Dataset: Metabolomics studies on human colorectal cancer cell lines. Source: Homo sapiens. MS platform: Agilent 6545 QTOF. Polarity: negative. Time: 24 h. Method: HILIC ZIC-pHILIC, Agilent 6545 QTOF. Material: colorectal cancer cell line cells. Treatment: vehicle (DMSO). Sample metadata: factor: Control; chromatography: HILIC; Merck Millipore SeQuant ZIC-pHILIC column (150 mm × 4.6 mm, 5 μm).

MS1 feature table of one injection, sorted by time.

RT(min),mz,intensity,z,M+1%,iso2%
3.52,481.250,2.8e3,-,-,-
3.52,877.675,2.6e3,-,-,-
3.52,416.088,2.4e3,-,-,-
3.54,267.160,9.0e3,-,-,-
3.54,277.143,6.4e3,-,-,-
3.54,620.623,6.0e3,-,-,-
3.54,207.139,5.8e3,-,-,-
3.54,875.556,3.6e3,-,-,-
3.54,277.165,3.6e3,-,-,-
3.54,401.252,3.4e3,-,-,-
3.54,247.169,3.2e3,-,-,-
3.54,371.278,2.7e3,-,-,-
3.55,130.992,9.1e3,-,-,-
3.55,241.216,4.4e3,-,-,-
3.55,535.548,4.4e3,-,-,-
3.55,508.497,3.6e3,-,-,-
3.55,732.553,3.2e3,-,-,-
3.55,617.497,2.2e3,-,-,-
3.56,279.159,1.0e4,-,-,-
3.56,599.500,9.9e3,-,-,-
3.56,295.154,9.7e3,-,-,-
3.56,270.227,7.2e3,-,-,-
3.56,235.169,7.2e3,-,-,-
3.56,860.585,6.3e3,-,-,-
3.56,590.621,2.5e3,-,-,-
3.57,194.988,9.0e3,-,-,-
3.57,279.178,5.2e3,-,-,-
3.57,313.198,4.7e3,-,-,-
3.57,522.281,3.7e3,-,-,-
3.57,327.182,3.7e3,-,-,-
3.57,415.269,2.7e3,-,-,-
3.57,647.464,2.2e3,-,-,-
3.57,711.621,2.2e3,-,-,-
3.58,563.578,4.9e3,-,-,-
3.58,236.123,4.6e3,-,-,-
3.58,255.123,4.4e3,-,-,-
3.58,89.024,4.1e3,-,-,-
3.58,739.540,2.8e3,-,-,-
3.58,388.176,2.4e3,-,-,-
3.58,146.040,2.2e3,-,-,-
3.59,294.198,8.7e3,-,-,-
3.59,221.172,8.2e3,-,-,-
3.59,255.157,3.3e3,-,-,-
3.60,271.138,7.2e3,-,-,-
3.60,328.234,5.7e3,-,-,-
3.60,600.502,4.3e3,-,-,-
3.60,387.236,3.4e3,-,-,-
3.60,235.188,3.3e3,-,-,-
3.60,326.207,3.2e3,-,-,-
3.60,481.245,3.1e3,-,-,-
3.60,401.258,2.9e3,-,-,-
3.60,387.266,2.8e3,-,-,-
3.60,489.300,2.7e3,-,-,-
3.61,310.194,7.2e3,-,-,-
3.61,735.526,6.8e3,-,-,-
3.61,220.146,6.7e3,-,-,-
3.61,437.256,4.1e3,-,-,-
3.61,437.220,3.7e3,-,-,-
3.61,220.164,2.9e3,-,-,-
3.61,251.164,2.6e3,-,-,-
3.63,616.469,8.8e3,-,-,-
3.63,295.178,6.7e3,-,-,-
3.63,285.240,3.0e3,-,-,-
3.63,713.528,2.6e3,-,-,-
3.63,525.292,2.3e3,-,-,-
3.64,236.105,8.6e3,-,-,-
3.64,244.155,6.1e3,-,-,-
3.64,715.505,5.9e3,-,-,-
3.64,393.194,5.7e3,-,-,-
3.64,713.491,3.5e3,-,-,-
3.64,199.170,3.3e3,-,-,-
3.64,393.217,3.3e3,-,-,-
3.64,497.266,3.2e3,-,-,-
3.64,257.138,2.6e3,-,-,-
3.65,849.541,5.7e3,-,-,-
3.65,353.047,5.3e3,-,-,-
3.65,616.497,4.3e3,-,-,-
3.65,353.071,2.8e3,-,-,-
3.65,889.665,2.6e3,-,-,-
3.65,771.602,2.4e3,-,-,-
3.65,371.274,2.2e3,-,-,-
3.65,599.346,2.2e3,-,-,-
3.66,370.330,4.2e3,-,-,-
3.66,256.255,3.4e3,-,-,-
3.66,712.484,3.2e3,-,-,-
3.66,410.191,2.1e3,-,-,-
3.67,209.154,4.1e3,-,-,-
3.67,418.098,4.0e3,-,-,-
3.67,321.239,2.7e3,-,-,-
3.67,281.138,2.3e3,-,-,-
3.68,195.004,5.0e3,-,-,-
3.68,247.449,3.9e3,-,-,-
3.68,686.520,2.9e3,-,-,-
3.68,713.508,2.7e3,-,-,-
3.68,732.554,2.4e3,-,-,-
3.69,497.241,5.4e3,-,-,-
3.69,862.653,4.1e3,-,-,-
3.69,337.200,3.2e3,-,-,-
3.69,331.000,2.9e3,-,-,-
3.69,358.233,2.8e3,-,-,-
3.69,674.487,2.6e3,-,-,-
3.71,453.215,7.6e3,-,-,-
3.71,269.159,4.8e3,-,-,-
3.71,524.296,4.0e3,-,-,-
3.71,541.267,3.4e3,-,-,-
3.71,245.139,3.0e3,-,-,-
3.72,409.188,8.9e3,-,-,-
3.72,597.328,2.8e3,-,-,-
3.72,441.332,2.7e3,-,-,-
3.73,599.317,4.1e3,-,-,-
3.73,877.671,2.4e3,-,-,-
3.73,283.152,2.2e3,-,-,-
3.74,365.186,7.4e3,1,31,-
3.74,409.214,5.4e3,-,-,-
3.74,327.180,3.5e3,-,-,-
3.74,341.185,3.4e3,-,-,-
3.74,314.197,3.2e3,-,-,-
3.74,373.220,2.8e3,-,-,-
3.74,539.547,2.6e3,-,-,-
3.74,314.216,2.3e3,-,-,-
3.75,772.568,6.1e3,-,-,-
3.75,253.143,4.6e3,-,-,-
3.75,245.003,4.4e3,-,-,-
3.75,217.144,3.2e3,-,-,-
3.75,758.560,2.7e3,-,-,-
3.75,599.345,2.1e3,-,-,-
3.76,329.191,8.6e3,-,-,-
3.76,193.100,4.2e3,-,-,-
3.77,569.284,2.1e3,-,-,-
3.78,860.635,3.2e3,-,-,-
3.78,643.488,2.6e3,-,-,-
3.80,291.159,4.6e3,-,-,-
3.80,307.180,3.9e3,-,-,-
3.80,371.241,3.5e3,-,-,-
3.80,330.191,2.8e3,-,-,-
3.80,342.240,2.8e3,-,-,-
3.80,890.670,2.1e3,-,-,-
3.81,271.224,3.5e3,-,-,-
3.81,78.960,2.9e3,-,-,-
3.81,328.254,2.6e3,-,-,-
3.81,313.235,2.4e3,-,-,-
3.81,480.969,2.2e3,-,-,-
3.81,660.509,2.2e3,-,-,-
3.82,209.094,6.1e3,-,-,-
3.82,597.303,4.9e3,-,-,-
3.82,393.197,3.9e3,-,-,-
3.82,209.112,3.5e3,-,-,-
3.82,253.163,2.5e3,-,-,-
3.83,231.004,6.0e3,-,-,-
3.83,794.949,4.2e3,-,-,-
3.83,715.507,4.1e3,-,-,-
3.83,157.138,3.3e3,-,-,-
3.83,357.225,3.0e3,-,-,-
3.83,314.196,2.9e3,-,-,-
3.84,715.542,6.8e3,-,-,-
3.84,808.591,3.5e3,-,-,-
3.84,856.595,3.0e3,-,-,-
3.84,739.540,2.6e3,-,-,-
3.84,582.365,2.6e3,-,-,-
3.84,495.269,2.1e3,-,-,-
3.85,247.457,3.8e3,-,-,-
3.85,359.205,3.0e3,-,-,-
3.85,569.267,2.2e3,-,-,-
3.85,183.012,2.2e3,-,-,-
3.86,873.661,6.7e3,-,-,-
3.86,157.123,5.6e3,-,-,-
3.86,744.952,4.7e3,-,-,-
3.87,544.989,3.9e3,-,-,-
3.87,226.181,3.1e3,-,-,-
3.87,620.622,2.8e3,-,-,-
3.87,712.522,2.3e3,-,-,-
3.87,413.298,2.2e3,-,-,-
3.89,805.574,4.1e3,-,-,-
3.89,860.592,3.3e3,-,-,-
3.89,758.569,2.5e3,-,-,-
3.89,146.040,2.3e3,-,-,-
3.90,294.198,4.7e3,-,-,-
3.90,712.485,2.5e3,-,-,-
3.90,994.935,2.1e3,-,-,-
3.91,313.189,3.8e3,-,-,-
3.91,269.160,3.4e3,-,-,-
3.91,303.252,2.7e3,-,-,-
3.91,393.216,2.7e3,-,-,-
3.91,809.528,2.2e3,-,-,-
3.91,299.148,2.1e3,-,-,-
3.92,250.979,2.7e3,-,-,-
3.92,342.241,2.4e3,-,-,-
3.92,889.664,2.3e3,-,-,-
3.93,594.962,6.8e3,-,-,-
3.93,865.495,5.2e3,-,-,-
3.93,256.191,5.0e3,-,-,-
3.93,833.600,3.3e3,-,-,-
3.93,345.216,2.9e3,-,-,-
3.93,273.133,2.8e3,-,-,-
3.93,203.146,2.6e3,-,-,-
3.93,462.295,2.6e3,-,-,-
3.94,203.128,5.3e3,-,-,-
3.94,738.500,5.0e3,-,-,-
3.94,235.007,2.3e3,-,-,-
3.94,212.020,2.3e3,-,-,-
